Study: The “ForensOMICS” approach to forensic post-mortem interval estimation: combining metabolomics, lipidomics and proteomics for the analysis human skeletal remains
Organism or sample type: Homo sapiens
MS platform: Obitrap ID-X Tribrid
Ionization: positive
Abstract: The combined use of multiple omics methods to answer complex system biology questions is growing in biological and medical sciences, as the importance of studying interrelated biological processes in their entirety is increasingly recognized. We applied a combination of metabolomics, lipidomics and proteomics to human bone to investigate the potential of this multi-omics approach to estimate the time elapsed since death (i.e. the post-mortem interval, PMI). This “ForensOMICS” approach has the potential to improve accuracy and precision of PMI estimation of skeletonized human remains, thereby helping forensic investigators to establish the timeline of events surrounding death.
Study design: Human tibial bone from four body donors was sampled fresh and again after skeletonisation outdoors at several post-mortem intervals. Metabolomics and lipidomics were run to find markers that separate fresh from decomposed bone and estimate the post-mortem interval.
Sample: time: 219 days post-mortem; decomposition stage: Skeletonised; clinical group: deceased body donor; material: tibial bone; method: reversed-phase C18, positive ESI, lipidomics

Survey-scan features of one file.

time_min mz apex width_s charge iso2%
13.38 1043.9933 3.5e5 6 - -
13.40 1039.0380 3.0e5 5 1 -
13.41 1044.9972 3.1e5 5 1 -
13.41 1022.0119 2.7e5 5 1 -
13.41 1067.0695 2.0e5 5 1 -
13.43 902.8175 6.5e5 5 - -
13.43 828.7250 2.2e5 5 - -
13.43 829.7266 1.9e5 4 - -
13.47 754.7672 4.1e5 5 1 -
13.48 782.7971 1.9e5 5 1 -
13.49 920.8642 7.6e5 7 1 19
13.49 918.8506 5.4e5 14 - -
13.49 539.0512 3.9e5 4 - -
13.49 622.4419 3.0e5 3 - -
13.49 1053.0537 2.2e5 5 1 -
13.50 867.8221 5.8e5 6 1 -
13.53 866.8185 9.2e5 6 - -
13.53 919.8537 3.4e5 15 - -
13.54 830.8345 2.7e5 5 1 -
13.54 369.3535 2.2e5 5 - -
13.55 722.6616 2.6e5 5 1 -
13.66 902.8174 7.4e5 5 1 -
13.66 874.7863 6.5e5 5 - -
13.66 900.8021 5.1e5 5 1 -
13.66 848.7703 4.5e5 5 - -
13.66 850.7856 4.4e5 6 - -
13.66 872.7732 3.9e5 3 - -
13.66 898.7886 3.7e5 5 - -
13.67 597.7524 3.2e5 5 - -
13.67 763.6983 2.6e5 8 1 -
13.67 862.8239 2.5e5 9 1 -
13.67 780.7821 2.4e5 9 1 -
13.67 836.8079 2.0e5 8 - -
13.71 878.7600 2.1e5 7 - -
13.78 844.8500 9.9e5 8 - -
13.78 870.8654 7.9e5 8 1 22
13.78 795.8015 2.3e5 5 - -
13.82 1028.9546 7.6e5 7 1 34
13.82 845.8532 6.7e5 8 1 -
13.82 768.7826 4.3e5 5 1 -
13.82 794.7977 3.3e5 6 - -
13.82 896.8807 3.3e5 9 1 -
13.83 818.8348 4.9e5 5 1 -
13.83 960.8958 3.4e5 8 1 41
13.84 911.8058 3.4e5 5 1 -
13.84 885.7899 2.1e5 7 - -
13.85 935.8845 8.8e5 5 1 -
13.86 553.7267 4.2e5 3 - -
13.86 958.8818 3.3e5 12 1 -
13.86 427.3798 1.9e5 29 - -
13.87 858.6046 1.0e6 2 - -
13.87 788.6113 1.0e6 2 - -
13.87 922.6696 9.6e5 2 - -
13.87 684.5646 9.6e5 2 - -
13.87 866.1008 9.4e5 2 - -
13.87 1184.8477 8.9e5 2 1 -
13.87 702.5027 8.8e5 2 - -
13.87 580.4312 8.1e5 3 - -
13.87 629.4689 8.1e5 2 - -
13.87 924.1419 7.9e5 2 - -
13.87 558.4190 7.6e5 2 - -
13.87 744.5861 7.4e5 2 - -
13.87 620.4389 7.4e5 2 - -
13.87 524.3766 7.3e5 2 - -
13.87 607.0969 7.0e5 3 - -
13.87 796.7415 6.9e5 3 - -
13.87 864.6262 6.9e5 2 - -
13.87 583.0776 6.4e5 2 - -
13.87 539.3858 6.4e5 2 - -
13.87 656.5332 6.3e5 2 - -
13.87 554.3943 6.0e5 2 - -
13.87 804.5698 6.0e5 2 - -
13.87 554.4279 5.9e5 2 - -
13.87 717.5216 5.9e5 2 1 -
13.87 888.1137 5.7e5 2 2 -
13.87 908.6530 5.7e5 3 - -
13.87 804.6081 5.7e5 2 - -
13.87 760.5809 5.4e5 2 1 -
13.87 837.0924 5.4e5 2 - -
13.87 910.1263 5.3e5 3 - -
13.87 542.4273 5.3e5 2 - -
13.87 541.4159 5.2e5 2 - -
13.87 484.4132 5.1e5 2 - -
13.87 651.1234 5.0e5 3 - -
13.87 448.3392 4.9e5 2 - -
13.87 761.5472 4.9e5 2 - -
13.87 686.5073 4.8e5 2 - -
13.87 568.4798 4.4e5 2 - -
13.87 509.7007 4.0e5 2 3 -
13.87 637.1168 4.0e5 3 - -
13.87 619.4407 3.5e5 6 - -
13.87 453.3635 3.5e5 2 - -
13.87 514.4234 3.2e5 2 - -
13.87 520.3347 3.1e5 8 - -
13.87 651.7923 2.9e5 9 - -
13.87 709.4471 2.9e5 2 - -
13.87 533.3898 2.8e5 5 - -
13.87 495.3595 2.8e5 4 - -
13.87 467.4153 2.5e5 5 - -
13.87 568.4436 2.5e5 4 - -
